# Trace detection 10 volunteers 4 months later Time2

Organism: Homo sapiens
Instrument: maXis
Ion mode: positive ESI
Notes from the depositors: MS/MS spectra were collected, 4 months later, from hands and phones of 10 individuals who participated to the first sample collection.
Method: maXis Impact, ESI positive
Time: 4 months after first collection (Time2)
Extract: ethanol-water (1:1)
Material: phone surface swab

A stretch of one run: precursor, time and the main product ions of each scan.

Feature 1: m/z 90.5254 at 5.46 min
79.015 / 27
81.519 / 31
88.021 / 100
88.524 / 26
90.524 / 24

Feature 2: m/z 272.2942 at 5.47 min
85.104 / 11
111.113 / 14
127.117 / 14
173.052 / 11
197.151 / 10
203.066 / 11
214.980 / 11
217.059 / 10
217.194 / 8
226.900 / 9
272.293 / 100

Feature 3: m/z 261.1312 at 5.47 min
127.110 / 29
136.067 / 13
163.048 / 24
172.200 / 3
191.112 / 24
192.093 / 28
196.970 / 23
199.025 / 20
203.120 / 11
203.148 / 21
204.142 / 15
221.145 / 55
222.191 / 20
235.179 / 17
250.004 / 20
259.161 / 19
261.132 / 100

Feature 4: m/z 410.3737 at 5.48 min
95.082 / 6
107.083 / 6
111.119 / 8
112.040 / 6
125.094 / 5
154.129 / 6
157.136 / 6
161.128 / 6
177.137 / 6
196.169 / 10
208.206 / 6
211.096 / 5
219.202 / 7
229.136 / 5
236.084 / 7
236.194 / 6
264.223 / 8
265.103 / 6
278.241 / 6
292.262 / 11
306.270 / 5
307.284 / 7
311.260 / 7
333.310 / 9
338.339 / 15
348.327 / 14
349.326 / 6
350.340 / 7
367.367 / 19
368.367 / 12
373.246 / 7
376.320 / 30
377.324 / 21
393.355 / 10
408.238 / 5
410.373 / 100

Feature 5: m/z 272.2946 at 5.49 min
93.067 / 19
115.965 / 24
158.955 / 15
191.060 / 18
213.099 / 17
214.913 / 21
217.101 / 21
229.067 / 14
242.912 / 9
253.202 / 19
254.280 / 22
263.075 / 18
272.295 / 100

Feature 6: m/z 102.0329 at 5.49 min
79.018 / 100
81.888 / 3
82.019 / 13
84.956 / 8
88.023 / 88
88.066 / 2
88.105 / 6
88.124 / 5
88.917 / 6
89.024 / 9
90.066 / 6
90.906 / 5
90.931 / 5
91.026 / 20
92.887 / 6
97.027 / 75
99.005 / 14
100.024 / 10

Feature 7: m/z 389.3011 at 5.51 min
83.081 / 5
121.034 / 8
132.067 / 6
149.023 / 5
162.145 / 5
163.967 / 5
171.105 / 5
172.101 / 7
191.030 / 7
201.148 / 5
207.194 / 7
215.149 / 7
227.131 / 4
228.134 / 6
233.078 / 7
245.137 / 7
253.794 / 6
254.204 / 6
254.248 / 100
255.251 / 29
256.260 / 6
266.856 / 7
270.097 / 5
279.070 / 7
296.195 / 5
317.102 / 5
333.217 / 6
341.137 / 6
349.357 / 6
366.068 / 5
367.184 / 6
371.252 / 5
372.224 / 5
387.181 / 6
387.251 / 12
389.301 / 21

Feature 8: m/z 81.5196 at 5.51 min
79.016 / 100
79.375 / 11

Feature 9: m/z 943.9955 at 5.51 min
117.104 / 30
187.141 / 25
191.054 / 27
222.117 / 22
232.887 / 27
251.163 / 30
265.966 / 23
287.164 / 23
297.178 / 22
353.184 / 25
371.184 / 25
390.116 / 38
413.213 / 32
449.308 / 23
473.130 / 37
517.070 / 24
524.208 / 22
531.359 / 23
560.866 / 26
562.271 / 23
627.337 / 28
649.262 / 31
674.306 / 28
677.312 / 35
709.429 / 26
715.309 / 26
717.237 / 24
768.500 / 23
796.552 / 23
868.351 / 23
891.540 / 24
910.483 / 25
923.476 / 23
926.018 / 30
941.458 / 23
943.995 / 100

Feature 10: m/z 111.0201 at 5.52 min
79.019 / 100
87.004 / 43
88.002 / 54
88.022 / 49
97.015 / 51
97.029 / 49
97.959 / 37
99.011 / 53
100.014 / 50
100.036 / 83
102.039 / 43
109.021 / 86

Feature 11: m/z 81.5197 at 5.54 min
79.015 / 100
79.812 / 11

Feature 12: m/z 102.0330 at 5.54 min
78.968 / 5
79.017 / 100
79.087 / 4
82.020 / 7
82.997 / 2
88.023 / 37
91.026 / 21
93.056 / 4
93.098 / 3
93.983 / 7
97.030 / 31
100.032 / 6

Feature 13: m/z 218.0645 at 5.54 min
102.068 / 15
105.033 / 100
105.052 / 17
106.039 / 16
107.070 / 15
117.028 / 4
135.029 / 20
153.939 / 11
160.990 / 36
169.106 / 19
179.002 / 24
180.013 / 21
183.171 / 12
186.045 / 19
187.114 / 13
193.095 / 11
193.159 / 13
195.053 / 56
196.046 / 15
196.133 / 16
197.013 / 40
204.059 / 43
204.865 / 10
205.786 / 10
207.060 / 20
207.821 / 7
207.887 / 6
208.131 / 9
209.944 / 4
215.016 / 19

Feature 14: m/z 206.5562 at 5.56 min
84.954 / 35
105.032 / 100
115.062 / 43
119.085 / 35
133.055 / 38
160.985 / 42
162.003 / 21
177.036 / 36
178.113 / 40
179.005 / 78
179.139 / 40
186.045 / 45
189.131 / 46
195.017 / 7
195.050 / 46
196.119 / 35
197.004 / 35
199.989 / 43
204.054 / 12

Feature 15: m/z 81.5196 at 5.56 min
79.017 / 100
81.519 / 44

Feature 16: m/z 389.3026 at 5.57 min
95.084 / 23
96.859 / 18
136.060 / 20
137.053 / 20
154.028 / 23
171.097 / 21
181.105 / 22
186.086 / 21
191.142 / 19
201.080 / 26
201.151 / 25
205.082 / 25
228.128 / 18
245.069 / 21
245.139 / 22
254.247 / 100
265.142 / 21
303.192 / 20
312.138 / 16
329.128 / 17
331.211 / 22
341.129 / 42
345.166 / 21
349.170 / 19
355.101 / 17
365.154 / 18
365.919 / 17
366.140 / 17
366.174 / 17
368.150 / 31
371.241 / 22
372.239 / 19
374.158 / 18
381.263 / 18
387.268 / 22
387.318 / 22

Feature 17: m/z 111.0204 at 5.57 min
79.013 / 90
88.023 / 55
91.030 / 100
96.057 / 15
97.013 / 63
99.013 / 42
100.011 / 93
100.032 / 90
102.000 / 64
106.012 / 84
111.018 / 91

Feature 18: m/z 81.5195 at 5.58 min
78.993 / 33
79.016 / 100
79.262 / 8

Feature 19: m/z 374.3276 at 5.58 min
99.085 / 34
149.062 / 26
155.067 / 16
178.044 / 22
199.087 / 16
201.142 / 18
204.106 / 18
210.045 / 17
211.096 / 24
229.031 / 15
229.154 / 19
240.165 / 16
241.079 / 18
249.158 / 16
250.117 / 19
254.251 / 20
255.232 / 100
256.098 / 19
256.231 / 40
257.240 / 26
263.188 / 24
268.269 / 16
277.149 / 32
312.125 / 22
334.199 / 23
335.146 / 20
347.177 / 18
352.201 / 25
353.015 / 19
354.168 / 26
357.186 / 25
359.174 / 17
359.280 / 17
370.203 / 25
372.308 / 24
374.327 / 81

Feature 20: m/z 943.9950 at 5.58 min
197.090 / 32
220.935 / 16
239.142 / 21
239.182 / 16
257.042 / 26
271.063 / 27
272.300 / 20
286.941 / 17
288.910 / 23
397.008 / 17
408.178 / 16
434.072 / 23
439.233 / 19
446.301 / 16
508.804 / 18
509.482 / 19
515.297 / 30
516.319 / 25
526.311 / 25
541.370 / 19
550.718 / 23
616.358 / 18
674.787 / 17
709.461 / 29
712.236 / 20
729.409 / 16
759.078 / 24
823.884 / 18
843.802 / 25
845.445 / 23
881.473 / 17
901.503 / 20
934.492 / 22
940.536 / 17
941.595 / 20
943.981 / 100

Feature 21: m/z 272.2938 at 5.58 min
95.088 / 15
146.060 / 19
158.193 / 16
185.018 / 19
202.927 / 11
207.053 / 19
220.126 / 11
225.034 / 16
231.056 / 18
243.079 / 16
250.930 / 10
251.132 / 14
253.104 / 16
254.143 / 11
254.289 / 11
270.320 / 11
272.295 / 100

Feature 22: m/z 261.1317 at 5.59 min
85.083 / 17
150.058 / 23
174.935 / 13
199.028 / 25
203.147 / 27
208.097 / 22
222.177 / 20
222.200 / 47
224.201 / 15
225.129 / 31
227.056 / 13
237.119 / 18
252.152 / 22
259.248 / 15
261.131 / 100

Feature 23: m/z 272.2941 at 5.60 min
99.083 / 8
195.106 / 9
217.195 / 17
227.140 / 11
253.085 / 15
253.139 / 14
254.280 / 15
255.732 / 10
270.310 / 13
272.293 / 100

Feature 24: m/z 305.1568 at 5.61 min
121.061 / 41
124.115 / 30
142.997 / 39
158.963 / 32
158.993 / 19
165.126 / 29
180.095 / 36
193.098 / 45
193.162 / 14
207.136 / 14
209.054 / 33
237.109 / 37
245.144 / 20
260.066 / 32
272.076 / 31
279.084 / 36
305.154 / 100

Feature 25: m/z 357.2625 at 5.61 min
96.059 / 14
97.070 / 19
97.100 / 12
137.109 / 17
155.072 / 18
155.112 / 23
163.112 / 10
174.062 / 17
211.111 / 21
220.927 / 10
227.059 / 14
242.088 / 10
259.277 / 14
263.072 / 9
265.220 / 11
267.269 / 10
270.130 / 14
283.275 / 9
283.942 / 18
288.917 / 9
310.173 / 17
311.011 / 13
311.130 / 13
314.298 / 15
314.859 / 11
315.170 / 8
333.214 / 16
336.871 / 9
337.138 / 11
343.700 / 21
347.164 / 12
349.145 / 12
351.144 / 14
353.389 / 6
355.289 / 15
357.262 / 100

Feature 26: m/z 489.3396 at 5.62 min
95.088 / 10
102.054 / 7
163.107 / 8
166.115 / 7
171.110 / 8
171.128 / 8
173.084 / 5
194.117 / 9
209.086 / 6
239.053 / 7
240.168 / 7
288.149 / 8
293.802 / 5
313.215 / 7
314.178 / 6
315.208 / 6
322.165 / 6
329.204 / 8
345.158 / 9
351.252 / 6
358.243 / 10
365.154 / 5
367.180 / 8
369.090 / 6
371.713 / 9
371.974 / 7
377.198 / 7
383.142 / 7
384.788 / 6
389.279 / 7
397.235 / 7
482.973 / 5
487.163 / 7
487.259 / 7
487.298 / 7
489.337 / 100

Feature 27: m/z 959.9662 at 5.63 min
193.117 / 49
197.037 / 65
227.122 / 64
230.098 / 65
234.140 / 62
241.082 / 53
251.125 / 60
296.280 / 59
384.858 / 47
390.245 / 64
396.070 / 63
407.205 / 74
441.220 / 81
477.812 / 70
503.283 / 47
544.811 / 63
568.717 / 59
582.958 / 50
613.318 / 64
638.792 / 53
643.761 / 50
663.092 / 47
693.180 / 57
719.093 / 48
750.483 / 59
800.466 / 56
817.339 / 47
822.279 / 53
841.370 / 51
848.282 / 100
848.422 / 47
854.159 / 64
906.236 / 65
932.387 / 51
937.505 / 50
959.976 / 65

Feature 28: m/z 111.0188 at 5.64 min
79.021 / 99
88.004 / 83
97.008 / 100
99.012 / 79
100.018 / 74

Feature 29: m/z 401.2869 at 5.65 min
125.061 / 3
192.134 / 3
197.193 / 2
198.955 / 3
209.111 / 2
219.099 / 4
227.123 / 6
233.118 / 3
253.138 / 4
257.173 / 3
264.896 / 3
268.223 / 3
284.244 / 3
298.882 / 4
299.127 / 2
301.189 / 3
306.036 / 2
316.248 / 2
318.159 / 2
339.191 / 3
352.163 / 3
355.145 / 6
355.180 / 3
359.193 / 3
361.233 / 3
362.240 / 3
367.688 / 4
377.244 / 3
393.152 / 3
399.304 / 2
399.368 / 4
399.690 / 3
401.287 / 100

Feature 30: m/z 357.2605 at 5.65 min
109.102 / 4
116.987 / 6
137.095 / 5
161.007 / 9
164.970 / 7
173.136 / 5
180.097 / 12
191.109 / 5
199.154 / 7
202.055 / 6
203.035 / 7
206.919 / 5
211.137 / 7
212.112 / 6
215.102 / 9
249.073 / 8
258.278 / 5
263.120 / 6
273.151 / 5
288.917 / 8
295.219 / 3
310.762 / 3
315.163 / 4
321.230 / 6
333.195 / 6
341.247 / 6
355.164 / 6
355.289 / 11
357.260 / 100
